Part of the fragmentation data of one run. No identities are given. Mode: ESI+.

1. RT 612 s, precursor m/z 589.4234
91.0731|11
164.9638|14
223.0613|12
302.1868|12
337.3640|14
341.3017|13
388.9388|12
407.3095|11
475.4178|12
490.4994|12
499.0218|13
542.5262|13
552.6425|17
555.4675|12
573.4031|12
586.4908|12
587.4300|21
587.5674|100

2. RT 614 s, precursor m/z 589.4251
171.1451|13
199.1918|10
215.1914|11
219.2754|11
227.0574|18
235.2865|11
337.3302|11
364.3674|11
433.4791|13
463.5272|13
496.0166|11
525.5418|10
525.6813|12
531.4844|12
551.5648|11
553.5675|15
587.1561|11
587.7075|100

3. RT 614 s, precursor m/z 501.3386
124.1437|23
148.0818|44
149.0874|22
159.0444|52
227.0595|100
293.0935|20
362.4131|25
369.2282|23
390.0442|23
413.5099|20
457.5056|25
484.5917|21
493.1611|31
496.5532|20
498.0669|26
499.0492|22
499.5251|28
499.5957|22

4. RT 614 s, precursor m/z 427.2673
91.0190|11
147.1475|22
155.1546|14
159.0381|17
173.1646|11
178.2174|14
181.1901|11
205.2604|12
227.0596|100
229.2735|11
293.2844|12
303.3649|13
357.9213|15
366.3859|11
385.3527|15
424.4704|12
424.6912|29
425.7032|19

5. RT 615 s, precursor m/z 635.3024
159.0432|41
227.0611|60
295.0788|24
363.1034|68
431.1213|87
446.4225|20
460.4612|22
499.1428|22
531.6528|31
561.5560|100
562.5594|44
563.5649|51
564.5818|30
569.5839|22
598.6875|18
608.6050|26
632.7599|23
633.7734|82

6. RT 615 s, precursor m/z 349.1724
101.1067|90
158.1870|86
221.2223|100
282.0856|86
347.3021|98
347.3392|71
347.4315|57

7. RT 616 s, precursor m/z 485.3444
145.0662|49
151.1858|42
159.1423|61
209.2295|51
246.2200|48
266.0904|53
289.0623|58
329.3260|44
419.3434|47
441.4105|44
442.5153|53
473.3347|44
482.4295|46
482.5056|92
482.5388|46
483.4924|100
483.5569|59
483.7115|54

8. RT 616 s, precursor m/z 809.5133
227.0630|22
301.2359|31
439.4734|14
569.6014|32
583.6206|14
611.6693|13
626.6976|15
639.7093|17
679.7610|14
680.7710|16
681.7498|26
693.7838|15
709.7968|13
721.7924|100
722.7982|52
791.9052|39
792.9175|31
807.9526|18

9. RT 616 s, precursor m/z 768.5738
144.1677|19
227.0603|33
236.2614|100
237.2668|31
260.2686|19
496.5996|17
512.6036|22
528.6391|33
732.9208|36
733.9297|21
734.9460|64
735.9495|26
736.9591|16
748.9321|43
750.9464|95
751.9478|37
765.9122|21
766.9489|26

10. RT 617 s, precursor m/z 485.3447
123.1410|55
161.1677|45
181.2302|51
228.2437|50
243.0502|49
266.2623|47
274.3129|57
317.2572|48
333.2534|65
383.1969|47
397.4131|48
419.3471|49
436.4140|48
481.5605|47
482.4983|96
483.4949|71
483.5355|100
483.5915|78

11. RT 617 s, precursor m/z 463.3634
107.1368|28
125.1205|23
139.1424|100
161.1676|25
177.1751|61
189.2247|25
206.2312|31
213.2073|23
227.2494|24
228.0663|23
243.0409|30
260.0751|29
327.0647|26
416.4660|28
460.4925|31
461.4182|33
461.5596|37
463.3616|23

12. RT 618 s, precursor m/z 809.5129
227.0605|24
363.0958|24
373.2891|22
385.3720|21
485.5893|21
513.5034|32
569.6083|35
570.6125|29
583.6228|31
639.7264|26
669.7418|37
679.7346|26
681.7413|33
721.7975|100
791.9078|50
792.9102|22
806.9761|24
807.9240|22

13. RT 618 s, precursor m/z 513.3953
184.9881|41
227.0556|77
243.0412|45
244.0714|52
264.9940|42
288.3217|40
309.0359|46
413.6681|40
447.1505|40
471.3254|76
473.3285|64
474.0411|41
508.9302|47
510.5964|53
510.8329|100
511.1151|43
511.6109|98
511.8939|47

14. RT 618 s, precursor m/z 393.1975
115.1098|50
131.1467|33
133.1628|34
145.1718|41
149.0929|100
150.1035|55
168.1227|32
173.1621|32
173.2145|33
211.8262|37
217.2111|34
246.0077|32
301.2953|36
372.4140|45
375.4395|42
379.3802|39
391.3453|38
391.4385|38

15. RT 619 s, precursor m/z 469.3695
111.1359|38
117.1089|34
122.1139|40
134.0556|32
165.1727|37
172.2073|49
199.1915|39
201.0416|36
266.0923|38
353.9182|48
383.3492|32
405.2015|33
410.4032|43
427.4917|100
428.4817|59
466.5384|43
467.0502|50
467.7560|34

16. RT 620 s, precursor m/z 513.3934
91.0173|46
121.1632|53
159.0397|59
196.1354|55
227.0607|81
239.2607|44
309.0415|54
426.8653|70
441.4985|54
446.5489|57
471.3330|66
473.4866|44
474.5571|56
509.8321|55
510.4943|51
510.8338|89
511.1032|81
511.6161|100

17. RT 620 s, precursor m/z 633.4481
121.1589|26
128.1052|28
159.0391|61
173.1613|40
191.1576|22
208.1943|24
227.0624|100
235.2440|23
243.2275|21
275.2867|21
305.1221|21
355.3564|24
363.0967|72
431.1210|67
432.1225|44
457.5528|22
511.6148|22
575.5801|45

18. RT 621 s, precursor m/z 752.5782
116.8441|11
208.9589|11
236.2640|19
237.2672|27
476.5683|15
478.5826|14
498.6059|17
589.7768|13
686.7865|11
732.9288|37
733.9022|16
734.9471|100
735.8774|12
735.9480|50
736.9521|15
749.8895|14
749.9506|13
750.9526|18

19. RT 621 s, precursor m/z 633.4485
120.0788|24
122.1578|24
136.1169|25
227.0618|100
234.2648|24
235.2760|22
239.2143|24
244.0694|22
363.1019|45
431.1187|97
483.5713|22
485.5941|63
549.5330|28
569.6252|26
579.1141|26
630.6424|27
631.5897|35
631.7502|33

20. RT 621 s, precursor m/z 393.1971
107.1369|54
108.0247|35
125.1194|40
131.0691|52
149.0948|100
150.0985|44
151.1001|44
164.1993|48
167.1109|34
184.9744|40
329.3982|50
353.2742|42
361.2053|35
362.3753|53
373.9135|42
390.4395|38
390.9869|41

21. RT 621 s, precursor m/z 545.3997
98.1048|58
112.1054|52
125.1661|59
141.1182|59
149.0954|60
163.1907|53
171.1438|58
229.1199|66
233.2695|52
334.3264|67
373.4556|54
389.3786|56
403.4390|58
409.1095|61
457.0587|66
481.5109|99
501.6675|52
543.5690|100

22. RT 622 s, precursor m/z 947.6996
227.0607|21
344.2999|10
363.3650|10
426.3963|11
442.5110|11
485.5932|100
499.4763|10
539.5320|12
555.6772|12
576.6879|13
649.8204|10
721.7850|21
747.9044|10
791.9167|11
809.9207|22
809.9848|10
810.9420|19
815.9146|13

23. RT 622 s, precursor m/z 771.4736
227.0614|82
236.2670|81
295.0756|44
431.1149|46
499.1393|83
507.6511|38
599.7255|51
669.8463|38
671.8517|38
687.8494|79
688.8526|55
703.2103|37
734.9434|86
750.9529|100
752.9562|37
767.9608|93
768.9658|78
769.8641|47

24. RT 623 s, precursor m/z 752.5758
111.1317|11
133.1306|11
236.2629|29
382.4455|12
494.5779|13
496.6018|21
604.8113|11
607.7865|17
681.8554|15
732.9201|63
733.9241|22
734.9495|100
735.9504|60
736.9495|21
749.5497|13
749.8829|17
750.9081|19
750.9692|14

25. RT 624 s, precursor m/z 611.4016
91.0192|80
145.1334|81
151.1810|69
155.1275|67
259.2734|89
301.2711|87
325.3716|77
350.8317|66
358.4188|94
371.3391|70
389.0332|75
421.0859|69
539.6670|100
565.9542|66
576.8269|75
608.6545|70
609.2106|86
609.6459|95

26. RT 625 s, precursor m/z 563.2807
159.0399|66
227.0639|85
295.0858|35
321.0270|55
363.1019|100
433.4028|51
435.4676|59
436.4934|40
441.5364|57
462.4668|37
497.5919|36
498.3337|36
534.5167|41
535.5150|76
535.5596|65
536.5676|43
561.6655|53
561.7247|49

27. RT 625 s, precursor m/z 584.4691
121.1588|26
135.1479|23
147.1573|22
156.1512|27
175.1560|23
187.2366|23
193.2162|37
201.2222|28
321.3195|24
441.5312|100
442.5410|57
448.1161|24
463.5239|38
545.2624|23
567.7375|53
568.7328|38
569.7352|33
582.6871|32

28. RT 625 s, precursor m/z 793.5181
162.1878|21
236.2709|23
282.2695|28
373.3326|23
497.5452|100
498.5479|38
537.5533|45
575.6631|49
576.6671|29
613.7958|23
727.8146|24
758.9857|51
760.9557|30
776.9672|27
777.9268|24
790.9498|64
791.3621|30
791.9596|94

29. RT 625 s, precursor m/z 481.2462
157.1671|16
199.2336|17
201.1460|21
213.2452|16
229.2736|17
247.2112|15
251.3125|16
289.3399|23
319.6624|15
321.3944|16
331.3775|17
344.3074|15
377.4207|18
441.5114|100
442.5069|27
461.4656|17
479.0165|17
479.4810|18

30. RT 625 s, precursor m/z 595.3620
145.1766|42
156.1431|41
184.9759|50
232.2128|58
272.2958|56
276.2816|42
289.0623|44
321.0091|41
335.4120|42
341.3367|39
392.1451|41
441.1596|47
531.6407|42
535.5262|40
579.7564|62
591.7460|100
592.7422|80
593.5615|89

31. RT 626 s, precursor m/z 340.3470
144.1516|60
182.1666|38
211.2410|53
224.9952|46
235.2100|40
236.2338|41
271.2748|44
275.0980|43
277.2847|54
323.3195|100
327.3562|42
329.4015|42
338.3637|39

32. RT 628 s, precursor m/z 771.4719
227.0602|60
236.2657|39
363.1031|31
402.4431|27
431.1144|30
499.1390|30
513.5524|30
520.6320|24
567.1685|25
640.7853|100
641.7751|23
734.9416|35
735.9398|30
750.9520|40
768.9146|26
768.9705|34
769.8390|32
769.9703|71

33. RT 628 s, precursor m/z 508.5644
155.1423|41
171.0858|39
172.1576|39
207.2302|39
266.0936|45
325.3248|43
337.2446|48
377.3627|39
412.4704|39
423.4419|40
438.4525|58
441.5033|100
441.9752|41
443.9989|49
505.5603|81
505.6138|55
506.0331|39
508.5711|94

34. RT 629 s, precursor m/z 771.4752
159.0409|58
227.0642|77
229.2558|29
236.2619|30
363.1026|46
431.1244|88
499.1424|86
519.5433|26
635.1830|47
640.7872|29
703.2025|29
750.9496|44
751.9612|26
767.8982|24
767.9407|27
768.9718|100
769.8575|33
769.9715|78

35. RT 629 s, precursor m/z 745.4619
122.1646|25
159.0396|23
165.0987|27
189.1073|23
227.0670|26
240.0775|27
389.0455|23
405.3903|22
469.5060|24
470.1504|29
491.4977|100
492.5057|41
495.5253|60
496.5333|30
511.6016|23
583.7134|24
743.1877|23
743.7669|30

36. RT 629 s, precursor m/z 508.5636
111.0919|39
188.1887|33
210.2157|47
219.1992|53
227.0668|34
307.0413|50
339.3981|35
375.0620|33
400.4595|38
441.5169|100
442.5092|76
443.1694|32
445.1748|34
473.3398|39
476.0070|34
505.4161|36
505.5754|60
506.4638|32

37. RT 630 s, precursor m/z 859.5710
185.1318|3
227.0621|10
243.2370|4
271.2624|4
315.3092|5
321.0252|4
422.1082|5
424.6846|4
438.7018|6
441.5110|100
442.5146|41
443.5155|6
652.7051|4
771.8328|4
791.9103|10
793.9287|6
851.4808|4
857.9492|8

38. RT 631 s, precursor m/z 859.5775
159.0445|4
227.0605|8
244.0571|3
315.3042|4
316.3450|3
340.3299|3
431.5296|3
440.5146|5
441.5096|100
441.7872|3
442.5159|33
443.5172|6
457.4081|3
651.6833|5
771.8579|4
791.9039|8
793.9272|4
857.9482|6

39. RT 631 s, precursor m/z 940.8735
175.0270|3
227.0611|9
281.2359|4
366.7046|3
375.0579|3
431.1317|6
512.5022|3
519.6155|6
520.8242|4
521.9777|4
522.8508|100
523.7924|4
523.8529|52
524.8542|9
539.4770|5
644.5706|3
773.8433|4
873.7668|4

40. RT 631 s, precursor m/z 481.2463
173.1648|10
201.2054|9
215.1916|8
228.2290|7
232.2432|9
265.0751|7
281.0236|7
335.3721|8
348.0483|8
411.4000|9
413.4698|12
441.5128|100
442.5143|37
446.5026|8
465.5071|8
478.5420|8
479.4140|9
479.4610|8

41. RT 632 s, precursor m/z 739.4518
159.0421|61
266.0987|51
313.3273|55
319.3390|50
357.4136|52
363.1037|60
364.3604|54
431.1134|72
441.4888|50
461.4774|100
462.4849|68
483.5043|52
489.5182|85
491.5143|50
567.1628|55
658.1956|51
737.7839|75
737.8885|67

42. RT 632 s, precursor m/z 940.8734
132.9677|2
159.0430|3
227.0596|5
233.2303|3
243.0507|3
284.2868|2
380.3737|2
441.5155|3
499.1543|3
499.4907|3
520.4964|2
522.8492|100
523.8521|36
524.8570|10
557.4861|3
642.4085|2
739.8481|7
770.9393|2

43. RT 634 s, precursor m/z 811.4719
114.1486|58
266.0881|82
321.2768|52
363.1007|60
390.4480|50
441.5059|100
442.5223|90
473.0274|49
533.5312|74
561.5735|81
599.6799|52
679.1032|55
727.8655|53
739.1657|53
739.8344|62
808.9319|71
809.9192|62
809.9448|64

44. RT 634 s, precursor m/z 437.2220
119.0210|59
154.1348|53
159.1586|92
207.1988|58
233.0903|54
239.2658|61
252.9942|68
308.3434|51
315.3069|62
321.0199|100
345.3277|57
379.3841|51
393.2773|57
402.3015|65
433.9478|53
434.5003|76
435.4295|57
435.5009|54

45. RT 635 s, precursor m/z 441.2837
200.1421|8
231.2703|6
247.2768|6
293.2503|7
315.3032|6
371.3462|16
385.7615|6
399.3880|6
406.4123|8
415.9626|7
429.7818|6
430.9133|6
438.4555|24
438.4911|10
438.7141|100
439.4492|12
439.5282|8
439.7191|76

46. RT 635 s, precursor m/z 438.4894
151.1858|46
184.9771|52
188.1938|50
195.9987|44
205.9227|73
286.2566|47
301.1158|48
329.0117|43
346.0937|56
352.8927|48
369.2474|46
395.1624|44
399.4397|46
402.4451|43
420.4814|52
435.9652|42
436.4392|77
436.5141|100

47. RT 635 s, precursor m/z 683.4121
145.1621|49
168.1433|52
170.2043|45
173.1647|55
266.2040|60
405.3277|55
414.0769|48
493.4973|60
495.5202|60
496.5089|46
503.5196|52
549.5533|66
613.6406|55
620.6476|47
632.2513|45
680.8055|55
681.6577|100
681.7361|57

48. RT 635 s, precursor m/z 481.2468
169.1800|7
210.1634|7
210.2211|9
227.0545|7
349.3342|8
357.4056|6
407.4604|7
413.4533|8
414.1012|6
415.5080|7
441.3435|10
441.5104|100
442.5152|83
442.6660|8
443.5152|15
468.0227|7
479.4290|7
479.4670|9

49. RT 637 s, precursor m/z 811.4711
127.1001|15
145.1184|19
145.1766|13
187.1538|19
227.1622|17
245.1799|15
307.3752|14
308.3764|16
335.4164|26
533.5289|100
534.5338|52
561.5727|95
562.5761|43
569.6129|15
767.9349|15
807.9204|14
808.9053|15
809.9340|19

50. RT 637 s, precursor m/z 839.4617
184.1601|5
227.0594|11
267.2217|4
363.0975|4
441.5078|5
491.4996|10
492.5112|3
493.5110|4
495.5028|5
520.5701|3
521.5623|8
703.2031|4
771.8748|100
772.8770|55
773.8779|18
774.8792|3
794.8718|6
835.9535|4

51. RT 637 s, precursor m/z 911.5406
174.1117|11
298.1248|12
441.5094|18
492.5064|11
494.8070|13
495.5900|15
496.8217|12
521.5593|12
522.8458|20
631.6332|12
632.6346|11
683.6954|15
771.8711|100
772.8762|68
773.8770|22
774.8930|13
827.0521|11
841.9543|13

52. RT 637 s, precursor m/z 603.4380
156.1606|51
201.1658|47
208.2431|45
266.0905|58
287.2580|48
287.2951|48
441.5027|45
469.0312|51
470.1442|45
470.1830|45
471.5264|45
525.5539|47
533.5106|45
600.7098|53
600.8037|58
601.6774|49
601.7299|100
601.7657|50

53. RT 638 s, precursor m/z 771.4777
185.1304|9
227.0605|10
243.2002|5
307.3793|8
308.3792|5
431.1198|9
491.4978|100
492.5020|31
493.5093|20
499.1430|10
519.5458|7
521.5584|47
522.5644|23
567.1602|7
588.7515|7
589.7592|7
589.7656|6
769.8688|5

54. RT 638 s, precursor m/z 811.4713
97.0764|19
155.1448|19
165.1778|20
173.2198|18
227.0601|30
263.2551|19
266.0851|21
327.3062|18
441.4966|18
463.5377|21
504.5745|17
533.5310|100
534.5321|39
561.5759|42
567.1613|21
673.0784|24
781.3202|17
809.9409|27

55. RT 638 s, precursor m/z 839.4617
227.0645|6
363.1042|12
431.1250|5
441.5145|5
466.5641|5
491.4980|27
492.5113|5
521.5540|6
567.1617|8
703.2141|6
707.7436|5
709.9112|5
771.8723|100
772.8759|57
773.8715|21
774.8782|5
793.8675|8
837.9570|5

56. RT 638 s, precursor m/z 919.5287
441.5081|45
442.5217|32
448.4336|29
461.4657|23
477.4929|32
491.4655|24
522.8486|28
532.4995|22
535.4875|58
536.4977|24
549.5234|32
563.5344|100
578.5751|26
601.5296|22
622.5738|40
623.5799|26
651.5955|24
843.9279|22

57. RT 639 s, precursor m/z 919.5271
244.0565|44
441.5093|51
477.4888|80
485.5919|62
492.4737|39
504.4952|37
506.5073|67
518.4785|95
535.4924|67
535.5239|60
536.4994|72
562.5313|35
563.5267|100
578.5682|65
579.5731|48
622.5848|71
623.5833|45
903.0032|38

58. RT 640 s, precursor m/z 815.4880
184.1679|87
190.2395|47
229.2346|54
296.2684|46
311.0691|58
327.2056|47
438.7091|100
533.5212|51
602.5471|56
641.7646|58
710.7910|70
711.8466|46
800.9788|46
811.8931|56
812.9418|58
812.9973|51
813.1543|46
813.9130|52

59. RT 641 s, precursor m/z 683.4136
91.0192|61
125.1195|57
130.0502|63
206.1829|66
228.0727|57
267.0656|57
269.3313|66
275.1216|56
305.3030|54
326.3347|57
343.2704|65
389.3790|65
523.8760|66
614.6373|58
617.7454|76
619.8152|75
666.7773|60
679.7726|100

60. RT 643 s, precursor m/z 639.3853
227.0632|43
243.2367|37
243.7958|40
259.2445|38
262.2274|40
281.1903|39
287.2875|39
301.2434|45
408.4053|37
417.9951|42
432.1165|44
511.6866|37
570.5902|38
570.7233|67
622.9758|50
637.7122|69
637.7327|43
637.7679|100

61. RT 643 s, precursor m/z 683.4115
138.1567|61
193.2106|68
227.0604|61
319.0434|59
380.1210|64
389.4630|62
419.4412|68
501.6056|100
538.9035|64
545.4390|62
552.6033|59
615.7774|61
619.7108|59
645.7370|76
680.8347|73
681.0706|59
681.6776|62
681.8010|86

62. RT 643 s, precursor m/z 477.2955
133.1520|77
172.1968|65
185.1207|56
217.0272|56
227.0545|53
271.1025|100
277.3182|47
333.3081|56
337.3506|55
433.2057|52
463.6619|61
475.3225|43
475.4563|45
475.5128|96

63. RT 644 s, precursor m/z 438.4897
123.0993|81
168.1461|91
172.1971|75
220.1462|89
233.8601|66
301.1141|75
301.3163|74
302.3227|79
305.3032|75
306.8460|83
321.3806|75
343.8795|98
353.2822|68
353.3683|66
355.2680|100
422.7874|96
435.4531|79
436.4156|75

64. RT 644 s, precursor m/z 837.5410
227.0617|100
295.0790|33
301.2388|37
363.1024|37
413.4125|48
414.4316|34
431.1197|59
499.1423|67
523.5819|33
524.5828|34
547.6270|33
595.6339|80
596.6368|36
637.7002|42
665.7391|40
666.7236|40
703.2061|42
834.9625|38

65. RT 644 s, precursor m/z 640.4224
133.0504|35
159.0471|35
176.0399|31
198.0723|37
333.3631|33
371.3472|100
376.3816|37
507.2480|32
533.5984|32
537.6065|31
569.5804|57
570.5999|46
620.9908|32
632.8932|34
637.6115|35
637.7559|64
638.2852|39
638.7826|74

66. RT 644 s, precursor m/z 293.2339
103.0861|12
124.1684|8
140.1741|9
145.0449|9
159.0406|36
159.8364|7
160.2101|100
161.0518|11
161.2108|8
179.1543|10
189.9871|7
191.2431|10
227.0603|24
235.1587|7
291.2908|15

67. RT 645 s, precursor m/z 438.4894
227.0579|36
267.9677|41
281.7852|28
287.0998|29
305.1086|30
315.2331|29
339.3542|27
347.2059|20
371.3388|100
373.3870|30
413.0494|29
436.4400|32
436.5111|38

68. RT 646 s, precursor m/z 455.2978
133.1675|88
155.9619|80
175.0999|80
181.1690|82
182.9956|73
193.1280|92
243.2278|90
315.3145|90
320.3787|100
323.2748|94
413.4646|96
413.5027|86
415.5034|76
441.5116|71
452.4514|94
453.4359|82
453.5028|84
453.5495|61

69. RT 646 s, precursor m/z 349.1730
130.0526|58
151.1738|47
171.1122|52
192.2382|47
247.2460|60
264.2561|52
276.2655|66
318.3190|45
347.3047|47
347.3412|57
347.3880|100

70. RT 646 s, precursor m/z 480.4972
155.1401|9
228.1962|9
261.2391|9
266.2207|10
276.3019|9
283.3183|10
345.4022|9
345.8315|10
350.9962|9
423.2010|11
434.5042|9
439.3685|9
441.3527|10
441.5108|100
442.5153|37
477.5382|16
478.4511|14
478.5371|18

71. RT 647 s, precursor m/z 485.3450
130.0549|21
156.1508|17
159.0371|15
180.1931|19
217.1703|15
231.2462|23
232.7473|17
266.0987|18
276.7918|16
315.3249|20
441.5111|100
442.5127|86
443.5157|18
447.4680|32
482.4988|42
483.0489|15
483.4923|23
483.7590|18

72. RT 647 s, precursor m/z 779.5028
236.2622|31
355.3522|32
413.3748|27
467.5263|56
468.5190|37
539.5781|74
581.6712|31
618.8225|27
691.7745|100
758.9470|40
759.9482|41
760.9753|48
761.8798|40
761.9863|29
762.8937|49
776.9092|28
776.9810|30
777.9284|36

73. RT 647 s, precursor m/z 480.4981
133.1491|9
153.1234|9
208.1687|8
227.0621|11
266.0908|11
285.1703|7
289.3234|9
329.8722|8
440.5166|7
441.5110|100
442.4154|11
442.5119|29
447.5215|7
460.5046|11
473.8336|7
477.4500|8
477.7475|7
478.4814|7

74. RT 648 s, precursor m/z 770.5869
159.0462|29
162.1931|25
227.0604|100
310.3570|28
319.3817|27
363.1029|82
467.5370|24
499.1426|28
514.6241|27
567.1644|36
635.1828|80
703.1945|29
736.9607|38
752.9720|86
753.9682|49
767.8928|33
768.1232|27
768.9124|32

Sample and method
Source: Cyanobacteria
Instrument: maXis
Preparation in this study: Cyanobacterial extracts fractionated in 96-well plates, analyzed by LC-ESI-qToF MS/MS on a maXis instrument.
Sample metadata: method: LC-ESI-qToF MS/MS, maXis
Title: Cyanobacteria
Repository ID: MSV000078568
